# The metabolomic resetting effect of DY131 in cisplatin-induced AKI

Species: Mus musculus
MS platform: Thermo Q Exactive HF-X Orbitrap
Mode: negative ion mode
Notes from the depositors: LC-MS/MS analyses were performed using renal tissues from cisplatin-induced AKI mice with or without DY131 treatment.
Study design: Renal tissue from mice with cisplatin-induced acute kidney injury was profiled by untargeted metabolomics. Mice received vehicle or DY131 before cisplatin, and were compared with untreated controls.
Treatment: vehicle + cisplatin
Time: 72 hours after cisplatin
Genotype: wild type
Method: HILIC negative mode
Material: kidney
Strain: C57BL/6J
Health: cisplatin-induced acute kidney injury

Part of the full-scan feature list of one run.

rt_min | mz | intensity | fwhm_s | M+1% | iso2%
0.85 | 373.295 | 1.3e5 | 14 | - | -
0.85 | 179.996 | 9.0e4 | 7 | - | -
0.85 | 239.164 | 6.1e4 | 5 | - | -
0.87 | 83.024 | 1.9e5 | 48 | - | -
0.87 | 185.027 | 1.0e5 | 6 | - | -
0.89 | 350.964 | 2.0e5 | 17 | - | -
0.89 | 172.024 | 1.8e5 | 10 | - | -
0.89 | 169.123 | 1.6e5 | 5 | - | -
0.89 | 348.964 | 1.4e5 | 14 | - | -
0.89 | 355.966 | 8.5e4 | 9 | - | -
0.89 | 213.149 | 6.7e4 | 12 | - | -
0.90 | 347.962 | 2.5e5 | 12 | - | -
0.90 | 165.055 | 4.8e4 | 6 | - | -
0.90 | 153.018 | 4.0e4 | 5 | - | -
0.92 | 845.610 | 1.8e5 | 20 | - | -
0.92 | 736.520 | 1.6e5 | 5 | - | -
0.92 | 204.050 | 1.2e5 | 6 | - | -
0.92 | 768.546 | 7.5e4 | 5 | - | -
0.92 | 248.095 | 6.0e4 | 5 | - | -
0.92 | 193.008 | 3.0e4 | 5 | - | -
0.93 | 419.256 | 2.2e5 | 5 | - | -
0.93 | 163.039 | 2.2e5 | 11 | - | -
0.93 | 259.012 | 1.3e5 | 4 | - | -
0.93 | 202.017 | 1.3e5 | 5 | - | -
0.93 | 894.620 | 4.0e4 | 7 | - | -
0.95 | 109.051 | 1.6e5 | 16 | - | -
0.95 | 384.257 | 1.1e5 | 5 | - | -
0.96 | 391.225 | 2.6e5 | 4 | - | -
0.96 | 234.080 | 1.4e5 | 5 | - | -
0.96 | 236.095 | 1.0e5 | 4 | - | -
0.96 | 209.001 | 9.8e4 | 5 | - | -
0.96 | 100.003 | 9.6e4 | 16 | - | -
0.96 | 217.002 | 7.8e4 | 10 | - | -
0.96 | 93.008 | 6.2e4 | 9 | - | -
0.96 | 206.154 | 5.2e4 | 7 | - | -
0.96 | 814.558 | 5.1e4 | 13 | - | -
0.98 | 243.992 | 2.5e5 | 4 | - | -
0.98 | 382.241 | 9.2e4 | 4 | - | -
0.98 | 323.027 | 8.3e4 | 7 | - | -
0.98 | 214.035 | 6.2e4 | 14 | - | -
0.98 | 177.164 | 5.9e4 | 4 | - | -
0.98 | 149.023 | 3.8e4 | 10 | - | -
0.99 | 793.500 | 2.2e5 | 4 | - | -
0.99 | 282.988 | 1.8e5 | 4 | - | -
0.99 | 802.595 | 9.4e4 | 15 | - | -
0.99 | 912.576 | 6.5e4 | 8 | - | -
0.99 | 215.164 | 6.4e4 | 11 | - | -
0.99 | 216.014 | 6.3e4 | 5 | - | -
1.01 | 293.175 | 2.8e5 | 5 | - | -
1.01 | 482.120 | 2.7e5 | 6 | - | -
1.01 | 101.060 | 2.5e5 | 6 | - | -
1.01 | 724.525 | 1.6e5 | 12 | - | -
1.01 | 236.105 | 1.3e5 | 4 | - | -
1.01 | 736.492 | 1.2e5 | 8 | - | -
1.01 | 360.148 | 9.2e4 | 6 | - | -
1.01 | 158.008 | 8.0e4 | 9 | - | -
1.01 | 870.620 | 4.9e4 | 4 | - | -
1.02 | 309.170 | 2.6e5 | 5 | - | -
1.02 | 244.137 | 2.6e5 | 7 | - | -
1.02 | 792.579 | 1.7e5 | 17 | - | -
1.02 | 167.107 | 6.1e4 | 5 | - | -
1.04 | 874.595 | 1.6e5 | 13 | 58 | -
1.04 | 267.196 | 1.6e5 | 5 | - | -
1.04 | 354.247 | 8.2e4 | 4 | - | -
1.04 | 719.487 | 8.2e4 | 5 | - | -
1.04 | 231.941 | 7.1e4 | 8 | - | -
1.05 | 217.002 | 8.5e4 | 6 | - | -
1.05 | 127.002 | 8.4e4 | 14 | - | -
1.05 | 155.960 | 7.0e4 | 8 | - | -
1.07 | 210.007 | 2.4e5 | 5 | - | -
1.07 | 259.012 | 2.1e5 | 4 | - | -
1.07 | 721.502 | 1.4e5 | 7 | - | -
1.07 | 241.180 | 1.3e5 | 7 | - | -
1.07 | 239.164 | 1.3e5 | 10 | - | -
1.07 | 342.247 | 1.1e5 | 6 | - | -
1.07 | 229.944 | 1.0e5 | 8 | - | -
1.07 | 221.067 | 6.5e4 | 4 | - | -
1.08 | 893.611 | 1.3e5 | 23 | - | -
1.08 | 714.506 | 4.4e4 | 6 | - | -
1.10 | 891.593 | 1.0e5 | 23 | - | -
1.10 | 825.581 | 7.8e4 | 4 | - | -
1.11 | 327.290 | 1.4e5 | 4 | 24 | -
1.11 | 151.060 | 1.3e5 | 22 | - | -
1.11 | 888.577 | 1.2e5 | 34 | 64 | -
1.11 | 90.985 | 6.4e4 | 14 | - | -
1.11 | 109.941 | 5.7e4 | 15 | - | -
1.11 | 437.074 | 5.6e4 | 6 | - | -
1.13 | 892.608 | 2.0e5 | 21 | - | -
1.13 | 867.593 | 1.9e5 | 54 | - | -
1.13 | 185.118 | 1.4e5 | 16 | - | -
1.13 | 92.024 | 7.3e4 | 16 | - | -
1.13 | 323.259 | 6.4e4 | 8 | - | -
1.14 | 222.914 | 1.9e5 | 15 | - | -
1.14 | 890.590 | 1.7e5 | 16 | - | -
1.14 | 848.581 | 1.1e5 | 14 | - | -
1.14 | 218.048 | 6.9e4 | 12 | - | -
1.14 | 183.102 | 4.5e4 | 13 | - | -
1.16 | 123.978 | 1.7e5 | 15 | - | -
1.16 | 93.008 | 7.7e4 | 34 | - | -
1.16 | 191.019 | 6.5e4 | 18 | - | -
1.16 | 159.065 | 5.0e4 | 8 | - | -
1.16 | 448.246 | 2.9e4 | 12 | - | -
1.17 | 320.081 | 1.2e5 | 17 | - | -
1.17 | 243.196 | 8.4e4 | 15 | - | -
1.19 | 169.086 | 8.9e4 | 10 | - | -
1.20 | 894.620 | 7.6e4 | 17 | - | -
1.20 | 210.060 | 6.2e4 | 7 | - | -
1.20 | 133.001 | 4.3e4 | 10 | - | -
1.22 | 220.917 | 1.9e5 | 17 | - | -
1.22 | 826.595 | 1.5e5 | 89 | 45 | -
1.22 | 166.993 | 1.3e5 | 39 | - | -
1.22 | 174.016 | 1.1e5 | 7 | - | -
1.22 | 182.012 | 9.2e4 | 5 | - | -
1.22 | 224.911 | 6.0e4 | 14 | - | -
1.22 | 225.149 | 3.4e4 | 7 | - | -
1.22 | 450.093 | 3.0e4 | 9 | - | -
1.23 | 71.013 | 1.9e5 | 13 | - | -
1.23 | 97.039 | 1.6e5 | 17 | - | -
1.23 | 135.029 | 9.8e4 | 8 | - | -
1.23 | 309.058 | 6.4e4 | 10 | - | -
1.23 | 156.000 | 6.1e4 | 8 | - | -
1.25 | 451.089 | 1.3e5 | 7 | - | -
1.25 | 300.262 | 8.1e4 | 12 | - | -
1.25 | 331.060 | 7.6e4 | 7 | - | -
1.25 | 994.565 | 5.7e4 | 6 | 75 | -
1.26 | 273.025 | 7.4e4 | 6 | - | -
1.26 | 980.584 | 6.5e4 | 7 | - | -
1.28 | 123.978 | 2.0e5 | 28 | - | -
1.28 | 110.043 | 1.1e5 | 16 | - | -
1.28 | 243.017 | 6.9e4 | 4 | - | -
1.28 | 316.122 | 5.2e4 | 15 | - | -
1.28 | 200.985 | 3.4e4 | 5 | - | -
1.29 | 237.062 | 2.2e5 | 12 | - | -
1.29 | 103.980 | 5.7e4 | 7 | - | -
1.29 | 179.996 | 5.6e4 | 12 | - | -
1.31 | 372.985 | 2.4e5 | 9 | - | -
1.31 | 213.149 | 6.8e4 | 11 | - | -
1.31 | 215.165 | 6.0e4 | 16 | - | -
1.32 | 264.091 | 1.0e5 | 16 | - | -
1.32 | 160.039 | 6.3e4 | 6 | - | -
1.35 | 110.697 | 2.5e5 | 6 | - | -
1.37 | 199.097 | 1.9e5 | 24 | - | -
1.37 | 289.067 | 1.4e5 | 6 | - | -
1.37 | 420.998 | 1.2e5 | 5 | - | -
1.37 | 422.994 | 1.2e5 | 4 | - | -
1.37 | 928.619 | 1.0e5 | 4 | - | -
1.37 | 245.029 | 9.0e4 | 5 | - | -
1.37 | 344.947 | 6.5e4 | 6 | - | -
1.37 | 285.036 | 6.0e4 | 5 | - | -
1.37 | 310.967 | 4.7e4 | 5 | - | -
1.38 | 916.582 | 2.6e5 | 6 | 68 | -
1.38 | 894.598 | 8.4e4 | 5 | - | -
1.38 | 312.171 | 5.6e4 | 38 | - | -
1.40 | 215.013 | 3.9e4 | 17 | - | -
1.43 | 220.028 | 4.4e4 | 5 | - | -
1.44 | 163.017 | 1.6e5 | 9 | - | -
1.44 | 239.078 | 6.7e4 | 13 | - | -
1.44 | 109.941 | 6.5e4 | 5 | - | -
1.46 | 136.942 | 1.6e5 | 56 | - | -
1.46 | 96.959 | 1.1e5 | 8 | - | -
1.46 | 893.611 | 1.0e5 | 10 | - | -
1.46 | 166.050 | 8.4e4 | 55 | - | -
1.47 | 278.106 | 2.5e5 | 16 | - | -
1.47 | 97.039 | 1.1e5 | 8 | - | -
1.47 | 130.930 | 4.7e4 | 11 | - | -
1.47 | 150.055 | 3.2e4 | 5 | - | -
1.49 | 179.055 | 1.5e5 | 23 | - | -
1.49 | 110.043 | 7.0e4 | 7 | - | -
1.50 | 878.621 | 6.8e4 | 12 | - | -
1.50 | 482.120 | 4.9e4 | 7 | - | -
1.50 | 206.154 | 4.8e4 | 7 | - | -
1.52 | 892.608 | 1.5e5 | 16 | - | -
1.52 | 451.089 | 9.0e4 | 14 | - | -
1.52 | 284.992 | 5.4e4 | 5 | - | -
1.53 | 248.078 | 2.3e5 | 10 | - | -
1.53 | 308.099 | 1.6e5 | 9 | - | -
1.53 | 870.615 | 8.4e4 | 14 | - | -
1.53 | 294.101 | 7.8e4 | 19 | - | -
1.53 | 875.599 | 5.8e4 | 8 | - | -
1.53 | 825.582 | 5.6e4 | 7 | - | -
1.53 | 156.000 | 4.9e4 | 7 | - | -
1.56 | 213.016 | 1.2e5 | 20 | - | -
1.58 | 179.996 | 6.9e4 | 29 | - | -
1.58 | 349.150 | 5.5e4 | 6 | - | -
1.58 | 133.001 | 3.9e4 | 10 | - | -
1.59 | 128.034 | 2.6e5 | 15 | - | -
1.59 | 296.082 | 1.8e5 | 10 | - | -
1.59 | 327.232 | 1.6e5 | 7 | - | -
1.59 | 211.046 | 1.5e5 | 4 | - | -
1.59 | 269.992 | 1.4e5 | 27 | - | -
1.59 | 163.025 | 1.3e5 | 4 | - | -
1.59 | 399.311 | 1.3e5 | 7 | - | -
1.59 | 153.091 | 1.3e5 | 5 | - | -
1.59 | 293.175 | 1.0e5 | 13 | - | -
1.59 | 415.098 | 1.0e5 | 4 | - | -
1.59 | 105.018 | 8.6e4 | 44 | - | -
1.59 | 152.985 | 6.3e4 | 10 | - | -
1.59 | 168.040 | 3.4e4 | 9 | - | -
1.61 | 131.993 | 2.9e5 | 28 | - | -
1.61 | 510.292 | 1.6e5 | 26 | - | -
